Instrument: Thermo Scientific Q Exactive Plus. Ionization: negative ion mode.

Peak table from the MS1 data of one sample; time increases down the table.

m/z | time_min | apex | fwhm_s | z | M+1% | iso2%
445.2958 | 12.67 | 7.9e4 | 5 | - | - | -
459.3116 | 12.68 | 7.7e4 | 4 | - | - | -
190.9286 | 12.69 | 8.7e5 | 35 | - | - | -
425.1184 | 12.69 | 4.7e5 | 3 | - | - | -
351.2180 | 12.69 | 8.7e4 | 3 | - | - | -
464.1294 | 12.69 | 8.3e4 | 3 | - | - | -
571.1141 | 12.71 | 2.2e5 | 3 | - | - | -
124.0016 | 12.72 | 6.3e5 | 6 | - | - | -
481.1079 | 12.72 | 3.9e5 | 3 | - | - | -
787.4197 | 12.72 | 2.9e5 | 5 | 1 | 41 | 14
271.1916 | 12.72 | 2.6e5 | 3 | - | - | -
168.9867 | 12.72 | 2.4e5 | 18 | - | - | -
287.2229 | 12.72 | 2.0e5 | 3 | - | - | -
660.4175 | 12.72 | 1.4e5 | 3 | 1 | 33 | -
419.1162 | 12.72 | 1.0e5 | 3 | - | - | -
566.1241 | 12.72 | 9.8e4 | 3 | - | - | -
461.1013 | 12.72 | 8.4e4 | 3 | - | - | -
404.2077 | 12.72 | 8.4e4 | 3 | - | - | -
507.1010 | 12.72 | 9.6e5 | 5 | 1 | 17 | -
498.2133 | 12.72 | 8.1e5 | 3 | 1 | 29 | -
449.1736 | 12.72 | 7.4e5 | 3 | 1 | 29 | 31
534.3436 | 12.72 | 5.7e5 | 3 | 1 | 33 | -
146.9387 | 12.72 | 5.2e5 | 35 | - | - | -
387.1789 | 12.72 | 4.9e5 | 3 | 1 | 20 | -
476.1926 | 12.72 | 2.7e5 | 3 | 1 | 28 | -
283.1915 | 12.72 | 2.3e5 | 3 | - | - | -
511.0959 | 12.72 | 2.1e5 | 5 | 1 | 19 | -
84.0077 | 12.72 | 2.1e5 | 4 | - | - | -
129.9758 | 12.72 | 1.5e5 | 21 | - | - | -
345.2104 | 12.72 | 1.4e5 | 3 | - | - | -
485.1026 | 12.72 | 1.4e5 | 3 | - | - | -
257.1759 | 12.72 | 1.3e5 | 3 | - | - | -
497.1028 | 12.72 | 1.2e5 | 3 | - | - | -
550.1071 | 12.72 | 1.2e5 | 3 | - | - | -
570.0966 | 12.72 | 1.2e5 | 5 | - | - | -
195.1754 | 12.72 | 9.6e4 | 3 | - | - | -
345.2434 | 12.72 | 9.6e4 | 3 | - | - | -
426.1898 | 12.72 | 9.5e4 | 3 | - | - | -
524.1135 | 12.72 | 9.5e4 | 3 | 1 | 27 | -
528.0862 | 12.72 | 8.6e4 | 3 | - | - | -
376.2340 | 12.74 | 6.3e5 | 3 | 1 | 20 | -
363.2178 | 12.74 | 4.5e5 | 3 | 1 | 23 | -
420.2369 | 12.74 | 3.7e5 | 3 | 1 | 27 | -
315.2447 | 12.74 | 3.2e5 | 3 | - | - | -
191.0076 | 12.74 | 2.5e5 | 18 | - | - | -
349.2151 | 12.74 | 2.4e5 | 3 | 1 | 23 | 28
80.0118 | 12.74 | 8.8e4 | 5 | - | - | -
499.3100 | 12.75 | 3.3e5 | 4 | 1 | 26 | -
293.1758 | 12.75 | 2.0e5 | 4 | 1 | 23 | -
481.3548 | 12.75 | 1.5e5 | 4 | 1 | 27 | -
345.0320 | 12.75 | 1.2e5 | 2 | - | - | -
285.2072 | 12.75 | 1.1e5 | 4 | - | - | -
480.2139 | 12.75 | 1.0e5 | 3 | - | - | -
489.1306 | 12.76 | 5.8e5 | 3 | - | - | -
545.1207 | 12.76 | 4.2e5 | 3 | 1 | 19 | -
528.1415 | 12.76 | 2.2e5 | 3 | - | - | -
224.0930 | 12.76 | 1.9e5 | 3 | - | - | -
522.3261 | 12.76 | 1.7e5 | 3 | - | - | -
360.2580 | 12.76 | 1.5e5 | 3 | - | - | -
506.1207 | 12.76 | 1.3e5 | 3 | - | - | -
527.3411 | 12.76 | 1.1e5 | 3 | 1 | 29 | -
387.2539 | 12.78 | 6.2e5 | 3 | 1 | 28 | -
134.8651 | 12.78 | 2.3e5 | 30 | - | - | -
331.1916 | 12.78 | 2.2e5 | 7 | 1 | 20 | -
801.4816 | 12.78 | 1.2e5 | 3 | - | - | -
393.2496 | 12.78 | 1.5e5 | 2 | - | - | -
829.2224 | 12.78 | 1.5e5 | 5 | 1 | 42 | -
407.3279 | 12.79 | 6.1e5 | 3 | 1 | 26 | -
381.2260 | 12.79 | 5.8e5 | 3 | 1 | 22 | -
215.1653 | 12.79 | 4.0e5 | 3 | - | - | -
447.3116 | 12.79 | 3.3e5 | 4 | 1 | 30 | -
341.1031 | 12.79 | 3.2e5 | 3 | - | - | -
417.2648 | 12.79 | 2.6e5 | 3 | - | - | -
413.1634 | 12.79 | 1.6e5 | 3 | - | - | -
635.1262 | 12.79 | 1.4e5 | 3 | - | - | -
763.1503 | 12.79 | 1.3e5 | 3 | - | - | -
449.2134 | 12.79 | 9.4e4 | 3 | - | - | -
443.0886 | 12.79 | 8.1e4 | 4 | - | - | -
406.2633 | 12.81 | 2.7e5 | 4 | 1 | 22 | -
438.2944 | 12.81 | 1.3e5 | 3 | - | - | -
391.2854 | 12.81 | 9.1e4 | 3 | - | - | -
359.2230 | 12.82 | 1.3e5 | 3 | - | - | -
467.3375 | 12.82 | 9.7e4 | 3 | - | - | -
540.2638 | 12.83 | 9.3e5 | 3 | 1 | 30 | -
506.1207 | 12.83 | 3.4e5 | 3 | - | - | -
315.2541 | 12.83 | 3.1e5 | 3 | 1 | 17 | -
266.1035 | 12.83 | 2.0e5 | 2 | - | - | -
525.3257 | 12.83 | 1.3e5 | 6 | 1 | 35 | -
557.1177 | 12.83 | 9.3e4 | 2 | - | - | -
337.2386 | 12.83 | 9.1e4 | 6 | - | - | -
525.1139 | 12.83 | 8.5e4 | 2 | - | - | -
634.1088 | 12.83 | 7.9e4 | 5 | - | - | -
528.1414 | 12.84 | 5.6e5 | 2 | 1 | 21 | -
639.4113 | 12.84 | 3.2e5 | 3 | 1 | 40 | -
345.2106 | 12.84 | 2.5e5 | 2 | 1 | 18 | -
401.2657 | 12.84 | 1.5e5 | 2 | - | - | -
571.1135 | 12.85 | 4.2e5 | 5 | 1 | 19 | -
239.1654 | 12.85 | 3.5e5 | 3 | - | - | -
459.2025 | 12.85 | 2.4e5 | 3 | 1 | 26 | -
575.1085 | 12.85 | 1.8e5 | 4 | 1 | 22 | -
549.1154 | 12.85 | 1.5e5 | 3 | - | - | -
588.1264 | 12.85 | 8.6e4 | 3 | - | - | -
389.2696 | 12.85 | 7.6e4 | 6 | 1 | 30 | -
419.2803 | 12.86 | 9.7e5 | 2 | 1 | 28 | -
435.2752 | 12.86 | 4.5e5 | 4 | 1 | 26 | -
609.1328 | 12.86 | 2.1e5 | 2 | 1 | 20 | -
300.1242 | 12.86 | 1.1e5 | 2 | - | - | -
482.2522 | 12.86 | 9.1e4 | 3 | - | - | -
361.2385 | 12.87 | 2.0e5 | 3 | 1 | 28 | -
356.2629 | 12.87 | 8.3e4 | 3 | 1 | 31 | -
553.1431 | 12.88 | 5.3e5 | 2 | 1 | 22 | -
592.1538 | 12.88 | 2.3e5 | 2 | - | - | -
494.2534 | 12.88 | 2.1e5 | 4 | 1 | 25 | -
506.2500 | 12.88 | 1.6e5 | 3 | 1 | 20 | -
570.1332 | 12.88 | 1.5e5 | 2 | - | - | -
875.2547 | 12.88 | 1.5e5 | 3 | 1 | 40 | -
913.5334 | 12.88 | 1.2e5 | 3 | 1 | 45 | -
437.3498 | 12.88 | 7.6e4 | 3 | - | - | -
451.3065 | 12.89 | 2.7e5 | 10 | 1 | 28 | -
463.1116 | 12.89 | 2.3e5 | 4 | 1 | 20 | -
450.2626 | 12.89 | 2.1e5 | 3 | 1 | 25 | -
449.3273 | 12.90 | 6.6e5 | 3 | 1 | 29 | -
507.1013 | 12.90 | 1.0e5 | 6 | 1 | 17 | -
534.3438 | 12.90 | 8.8e4 | 4 | 1 | 27 | -
263.1655 | 12.91 | 1.2e5 | 3 | - | - | -
467.3377 | 12.91 | 1.1e5 | 3 | - | - | -
539.3410 | 12.91 | 1.0e5 | 12 | 1 | 32 | -
151.9965 | 12.91 | 1.0e5 | 22 | - | - | -
505.1144 | 12.92 | 2.6e5 | 3 | - | - | -
563.1195 | 12.93 | 4.1e5 | 3 | 1 | 33 | -
401.1818 | 12.93 | 1.2e5 | 2 | - | - | -
635.1259 | 12.94 | 2.6e5 | 5 | 1 | 22 | -
258.9160 | 12.94 | 1.5e5 | 22 | - | - | -
500.2779 | 12.94 | 9.8e4 | 10 | - | - | -
592.1538 | 12.94 | 5.3e5 | 2 | 1 | 21 | -
570.1331 | 12.94 | 2.9e5 | 3 | - | - | -
555.2998 | 12.94 | 2.6e5 | 4 | 1 | 33 | -
185.9496 | 12.94 | 1.9e5 | 22 | - | - | -
345.2106 | 12.94 | 1.5e5 | 3 | - | - | -
445.2957 | 12.94 | 1.4e5 | 5 | 1 | 31 | -
621.1303 | 12.94 | 9.2e4 | 4 | - | - | -
408.2580 | 12.96 | 1.1e5 | 3 | 1 | 27 | -
613.1277 | 12.96 | 8.9e4 | 4 | - | - | -
468.3443 | 12.96 | 8.2e4 | 2 | - | - | -
309.2073 | 12.97 | 6.5e5 | 3 | 1 | 19 | -
506.2500 | 12.97 | 3.3e5 | 3 | - | - | -
482.2525 | 12.97 | 2.8e5 | 3 | 1 | 26 | -
419.2803 | 12.97 | 2.5e5 | 5 | 1 | 26 | -
639.1208 | 12.97 | 1.3e5 | 4 | 1 | 19 | -
545.2607 | 12.97 | 1.1e5 | 3 | - | - | -
355.2491 | 12.97 | 8.9e4 | 4 | - | - | -
489.1303 | 12.99 | 5.6e5 | 4 | 1 | 17 | -
537.3255 | 12.99 | 3.3e5 | 5 | 1 | 30 | -
830.5793 | 12.99 | 3.3e5 | 2 | - | - | -
670.1414 | 12.99 | 2.9e5 | 2 | - | - | -
455.2415 | 12.99 | 2.3e5 | 5 | 1 | 26 | -
999.4767 | 12.99 | 2.1e5 | 2 | - | - | -
370.2390 | 12.99 | 1.2e5 | 2 | - | - | -
84.0090 | 13.00 | 6.8e5 | 9 | - | - | -
714.5077 | 13.00 | 6.1e5 | 95 | 1 | 49 | 11
454.2806 | 13.00 | 5.9e5 | 2 | 1 | 25 | -
285.2071 | 13.00 | 5.0e5 | 3 | - | - | -
427.2620 | 13.00 | 4.1e5 | 2 | - | - | -
537.2157 | 13.00 | 3.9e5 | 4 | 1 | 32 | 40
523.3642 | 13.00 | 3.3e5 | 26 | 1 | 33 | -
507.3095 | 13.00 | 3.0e5 | 6 | 1 | 22 | -
673.1448 | 13.00 | 2.8e5 | 3 | 1 | 19 | -
498.2832 | 13.00 | 2.7e5 | 4 | 1 | 45 | -
453.3224 | 13.00 | 2.2e5 | 9 | 1 | 27 | -
571.1135 | 13.00 | 1.9e5 | 6 | 1 | 29 | -
311.2230 | 13.00 | 1.7e5 | 8 | - | - | -
528.1413 | 13.00 | 1.7e5 | 4 | - | - | -
429.2585 | 13.00 | 1.3e5 | 2 | - | - | -
400.2705 | 13.00 | 1.2e5 | 3 | - | - | -
265.1809 | 13.00 | 1.1e5 | 2 | - | - | -
614.3723 | 13.00 | 1.1e5 | 5 | 1 | 28 | -
578.2176 | 13.00 | 1.1e5 | 2 | - | - | -
409.2961 | 13.00 | 1.1e5 | 4 | - | - | -
97.4392 | 13.00 | 8.2e4 | 6 | - | - | -
465.3221 | 13.00 | 7.7e4 | 4 | - | - | -
313.2385 | 13.01 | 7.6e5 | 3 | 1 | 19 | -
827.6644 | 13.01 | 5.1e5 | 2 | 1 | 53 | -
405.2646 | 13.01 | 4.0e5 | 3 | 1 | 26 | -
477.3220 | 13.01 | 3.7e5 | 13 | 1 | 29 | -
699.1380 | 13.01 | 3.4e5 | 4 | 1 | 19 | -
527.2604 | 13.01 | 2.7e5 | 5 | 1 | 26 | -
84.0077 | 13.01 | 1.8e5 | 6 | - | - | -
609.1327 | 13.01 | 1.8e5 | 5 | - | - | -
797.4550 | 13.01 | 1.5e5 | 2 | - | - | -
557.2731 | 13.01 | 1.5e5 | 3 | - | - | -
511.3092 | 13.01 | 1.4e5 | 5 | 1 | 30 | -
525.3808 | 13.01 | 1.4e5 | 7 | 1 | 40 | -
701.4692 | 13.01 | 1.3e5 | 6 | 1 | 37 | -
740.5234 | 13.01 | 1.1e5 | 99 | 1 | 43 | -
760.4103 | 13.01 | 1.1e5 | 3 | - | - | -
605.2026 | 13.01 | 1.0e5 | 4 | - | - | -
576.2606 | 13.01 | 1.0e5 | 3 | - | - | -
503.3378 | 13.01 | 9.4e4 | 9 | 1 | 40 | -
551.3957 | 13.01 | 8.7e4 | 48 | 1 | 40 | -
576.2268 | 13.01 | 8.1e4 | 4 | - | - | -
